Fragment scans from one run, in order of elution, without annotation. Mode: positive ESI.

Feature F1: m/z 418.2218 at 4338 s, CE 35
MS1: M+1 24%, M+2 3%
281.061 (6)
369.274 (5)
387.084 (100)

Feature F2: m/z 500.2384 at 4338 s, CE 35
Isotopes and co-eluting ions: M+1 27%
359.335 (38)
446.188 (25)
464.230 (100)

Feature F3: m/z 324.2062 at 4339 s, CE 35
268.236 (100)

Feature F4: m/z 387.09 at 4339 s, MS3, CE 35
119.061 (11)
126.930 (40)
202.988 (3)
245.247 (5)
263.079 (100)
265.195 (32)
281.082 (62)
283.041 (3)
369.354 (13)

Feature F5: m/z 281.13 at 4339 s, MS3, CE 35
96.942 (17)
108.983 (7)
118.988 (71)
126.892 (16)
137.179 (10)
214.799 (12)
221.211 (10)
263.100 (100)

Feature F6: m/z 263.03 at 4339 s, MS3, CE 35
118.977 (50)
126.657 (14)
233.154 (29)
245.136 (100)

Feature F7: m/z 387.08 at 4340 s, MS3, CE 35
119.033 (18)
127.055 (38)
137.083 (14)
144.856 (9)
202.977 (6)
214.278 (10)
220.803 (6)
233.017 (60)
245.198 (31)
262.995 (97)
265.147 (20)
281.050 (100)
369.304 (25)

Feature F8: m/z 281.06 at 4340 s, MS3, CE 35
96.919 (56)
118.876 (56)
136.970 (28)
262.473 (89)
263.078 (100)

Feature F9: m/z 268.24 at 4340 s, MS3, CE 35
212.143 (100)
252.072 (5)

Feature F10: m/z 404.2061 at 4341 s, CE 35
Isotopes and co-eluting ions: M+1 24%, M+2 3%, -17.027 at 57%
355.156 (3)
387.083 (100)

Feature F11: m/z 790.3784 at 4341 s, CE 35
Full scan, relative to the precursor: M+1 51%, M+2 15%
233.609 (100)
372.674 (57)
762.783 (24)

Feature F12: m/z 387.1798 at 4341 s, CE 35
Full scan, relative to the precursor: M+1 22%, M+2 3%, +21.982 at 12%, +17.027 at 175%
119.007 (8)
126.981 (15)
137.111 (4)
145.051 (3)
184.880 (4)
202.841 (5)
233.124 (12)
244.814 (9)
263.077 (58)
265.223 (18)
265.975 (5)
267.145 (4)
281.028 (100)
329.107 (4)
369.264 (43)

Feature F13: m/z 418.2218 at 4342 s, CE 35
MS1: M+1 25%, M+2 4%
281.029 (5)
369.291 (8)
387.180 (100)

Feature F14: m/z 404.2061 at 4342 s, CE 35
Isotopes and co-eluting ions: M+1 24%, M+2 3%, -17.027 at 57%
287.516 (5)
387.485 (34)
388.140 (100)

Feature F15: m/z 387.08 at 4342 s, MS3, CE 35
119.094 (8)
127.160 (21)
137.135 (8)
145.012 (21)
202.867 (8)
232.975 (32)
245.065 (12)
262.687 (16)
265.140 (12)
281.029 (100)
281.675 (6)
342.586 (8)
369.328 (31)

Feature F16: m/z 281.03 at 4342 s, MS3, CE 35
96.747 (28)
119.082 (88)
126.909 (72)
145.068 (46)
191.226 (55)
199.003 (100)
214.860 (42)
232.567 (16)
263.090 (91)

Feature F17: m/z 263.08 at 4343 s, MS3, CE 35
92.938 (100)
119.027 (31)
245.279 (52)

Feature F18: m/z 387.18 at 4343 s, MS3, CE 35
118.896 (13)
126.873 (6)
144.987 (8)
184.980 (9)
203.294 (9)
214.604 (9)
221.072 (7)
223.121 (4)
233.080 (10)
263.001 (55)
265.190 (19)
281.128 (100)
369.468 (11)

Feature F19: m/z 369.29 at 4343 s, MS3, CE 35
172.823 (100)
339.044 (78)

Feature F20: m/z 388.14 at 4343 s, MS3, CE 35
119.048 (27)
128.033 (32)
145.134 (78)
158.075 (60)
264.186 (74)
280.949 (100)

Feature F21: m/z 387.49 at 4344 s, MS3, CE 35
119.009 (53)
192.970 (100)

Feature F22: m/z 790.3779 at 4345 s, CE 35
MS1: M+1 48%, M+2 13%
689.502 (100)
772.135 (93)

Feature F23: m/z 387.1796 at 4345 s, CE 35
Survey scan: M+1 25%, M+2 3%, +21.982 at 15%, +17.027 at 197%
118.899 (7)
126.926 (20)
136.923 (8)
185.160 (9)
202.985 (9)
233.013 (10)
245.135 (6)
263.011 (59)
265.112 (24)
281.142 (100)
297.282 (5)
339.063 (5)
369.081 (22)
373.055 (4)

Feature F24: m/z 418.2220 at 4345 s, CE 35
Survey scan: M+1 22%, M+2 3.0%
281.076 (6)
369.355 (6)
387.087 (100)

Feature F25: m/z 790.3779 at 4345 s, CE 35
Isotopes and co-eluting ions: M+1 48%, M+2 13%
391.627 (65)
654.636 (100)
728.435 (96)

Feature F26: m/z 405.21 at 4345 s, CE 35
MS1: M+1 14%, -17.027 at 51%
356.284 (7)
386.988 (6)
388.220 (100)

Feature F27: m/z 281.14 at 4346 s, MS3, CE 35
96.702 (8)
108.943 (18)
119.117 (8)
263.211 (100)

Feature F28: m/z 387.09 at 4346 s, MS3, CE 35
118.979 (13)
126.883 (35)
145.029 (17)
150.275 (7)
203.024 (20)
232.820 (8)
245.147 (29)
263.043 (70)
265.060 (19)
281.125 (100)
321.754 (8)
341.004 (23)
369.145 (3)

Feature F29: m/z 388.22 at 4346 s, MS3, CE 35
119.011 (26)
127.042 (25)
232.921 (59)
246.177 (100)
263.099 (58)
264.127 (73)
281.165 (90)
282.096 (58)
370.252 (35)

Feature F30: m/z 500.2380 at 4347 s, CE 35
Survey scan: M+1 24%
352.887 (24)
422.486 (26)
424.919 (100)
482.724 (24)

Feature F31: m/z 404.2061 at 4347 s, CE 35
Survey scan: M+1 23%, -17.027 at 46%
266.965 (5)
327.090 (4)
356.337 (10)
386.188 (6)
387.375 (45)
388.247 (100)

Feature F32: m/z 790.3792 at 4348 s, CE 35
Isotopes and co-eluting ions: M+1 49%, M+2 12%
272.411 (23)
299.005 (100)
691.194 (60)

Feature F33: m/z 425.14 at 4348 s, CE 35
233.116 (38)
285.301 (44)
295.167 (41)
327.215 (22)
355.194 (25)
365.334 (34)
379.391 (33)
407.440 (100)

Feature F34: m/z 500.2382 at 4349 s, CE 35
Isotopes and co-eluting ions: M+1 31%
447.086 (100)
456.217 (81)
465.222 (80)
482.441 (59)

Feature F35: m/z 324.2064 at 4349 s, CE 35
212.095 (4)
268.167 (100)

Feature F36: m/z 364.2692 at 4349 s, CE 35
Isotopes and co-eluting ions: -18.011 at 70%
106.871 (6)
137.143 (13)
138.843 (10)
148.997 (9)
158.889 (6)
177.067 (19)
180.778 (17)
211.082 (9)
217.080 (15)
228.078 (7)
235.990 (15)
250.156 (12)
268.981 (30)
277.240 (13)
285.979 (6)
302.264 (5)
305.039 (21)
319.334 (9)
328.750 (11)
333.276 (30)
346.000 (82)
347.166 (100)

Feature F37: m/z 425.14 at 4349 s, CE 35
110.058 (79)
183.108 (46)
286.994 (100)
295.341 (24)
375.877 (72)
397.206 (69)

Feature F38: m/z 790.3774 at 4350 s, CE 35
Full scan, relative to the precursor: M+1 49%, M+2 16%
732.258 (73)
772.109 (100)
773.983 (34)

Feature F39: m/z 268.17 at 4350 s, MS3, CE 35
212.081 (100)
252.151 (18)

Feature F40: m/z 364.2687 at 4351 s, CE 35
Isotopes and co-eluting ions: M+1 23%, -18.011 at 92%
116.983 (49)
123.025 (26)
133.038 (24)
159.155 (32)
161.188 (16)
244.263 (16)
245.057 (35)
259.121 (14)
277.285 (58)
293.119 (16)
295.126 (84)
304.924 (100)
328.970 (36)
333.023 (22)
346.194 (76)
347.098 (98)

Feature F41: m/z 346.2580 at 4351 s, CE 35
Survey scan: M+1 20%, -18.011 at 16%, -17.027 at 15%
181.114 (15)
207.263 (4)
211.194 (28)
227.030 (14)
239.040 (4)
241.077 (29)
245.174 (21)
249.233 (10)
250.200 (4)
253.051 (8)
271.860 (8)
286.021 (5)
293.257 (37)
296.841 (8)
300.949 (17)
315.308 (66)
328.297 (100)
329.245 (44)

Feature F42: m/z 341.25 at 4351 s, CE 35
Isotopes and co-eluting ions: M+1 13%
149.158 (3)
174.936 (3)
210.817 (3)
245.276 (5)
295.208 (6)
323.277 (100)

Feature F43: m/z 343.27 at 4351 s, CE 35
325.294 (100)

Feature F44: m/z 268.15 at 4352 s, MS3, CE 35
212.029 (100)
252.236 (4)

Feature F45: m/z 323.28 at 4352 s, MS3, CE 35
109.010 (35)
123.240 (10)
141.173 (17)
157.153 (43)
169.055 (25)
176.176 (33)
185.161 (31)
251.383 (45)
305.195 (100)

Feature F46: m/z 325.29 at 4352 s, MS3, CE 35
95.188 (9)
119.005 (4)
137.135 (5)
151.370 (5)
157.035 (4)
159.011 (7)
171.129 (5)
172.861 (12)
177.283 (5)
183.135 (5)
184.953 (19)
190.932 (16)
195.299 (5)
196.991 (13)
222.964 (5)
228.040 (8)
243.244 (5)
247.411 (30)
253.285 (3)
283.223 (4)
289.161 (18)
307.342 (100)

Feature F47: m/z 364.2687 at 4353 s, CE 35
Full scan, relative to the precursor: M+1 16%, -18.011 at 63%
107.063 (5)
110.899 (6)
118.957 (3)
132.970 (8)
135.106 (13)
141.181 (4)
163.119 (7)
167.203 (3)
173.054 (3)
175.172 (6)
184.177 (4)
195.171 (3)
203.190 (8)
219.137 (8)
237.114 (6)
259.243 (4)
279.065 (3)
295.202 (5)
302.783 (6)
305.059 (67)
315.248 (9)
317.058 (6)
323.123 (8)
328.837 (23)
335.045 (4)
346.160 (63)
347.108 (100)

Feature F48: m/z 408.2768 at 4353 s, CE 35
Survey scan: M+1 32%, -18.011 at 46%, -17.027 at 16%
139.047 (15)
155.148 (26)
182.998 (15)
191.990 (37)
236.790 (10)
241.213 (6)
289.262 (60)
318.150 (12)
326.080 (100)
328.922 (13)
355.076 (50)
362.985 (8)
372.825 (37)
390.688 (95)

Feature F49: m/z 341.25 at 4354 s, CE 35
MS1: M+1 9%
189.099 (3)
267.235 (6)
299.322 (3)
310.336 (4)
323.282 (100)

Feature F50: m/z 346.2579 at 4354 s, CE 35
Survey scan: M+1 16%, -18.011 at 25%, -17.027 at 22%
153.098 (22)
155.179 (39)
190.949 (14)
202.981 (32)
211.194 (12)
233.080 (35)
241.213 (23)
252.936 (47)
269.091 (11)
287.257 (11)
293.242 (34)
297.301 (23)
300.099 (31)
310.291 (9)
311.136 (12)
328.158 (100)

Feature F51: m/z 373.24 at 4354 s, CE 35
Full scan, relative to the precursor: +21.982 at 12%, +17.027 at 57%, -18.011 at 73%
159.157 (3)
173.218 (10)
201.163 (14)
211.073 (4)
214.875 (5)
221.843 (3)
241.175 (5)
257.236 (3)
261.187 (11)
279.173 (18)
281.028 (17)
296.313 (7)
297.340 (3)
299.190 (4)
311.086 (3)
313.324 (5)
337.366 (20)
355.194 (100)
355.945 (7)

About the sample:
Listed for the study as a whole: food metagenome, blank sample
Acquired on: LTQ-FT (Thermo Fisher Scientific)
This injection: organism: food metagenome; food: Liquid milk
Title: Untargeted metabolome analysis of foods using LC-MS (1)
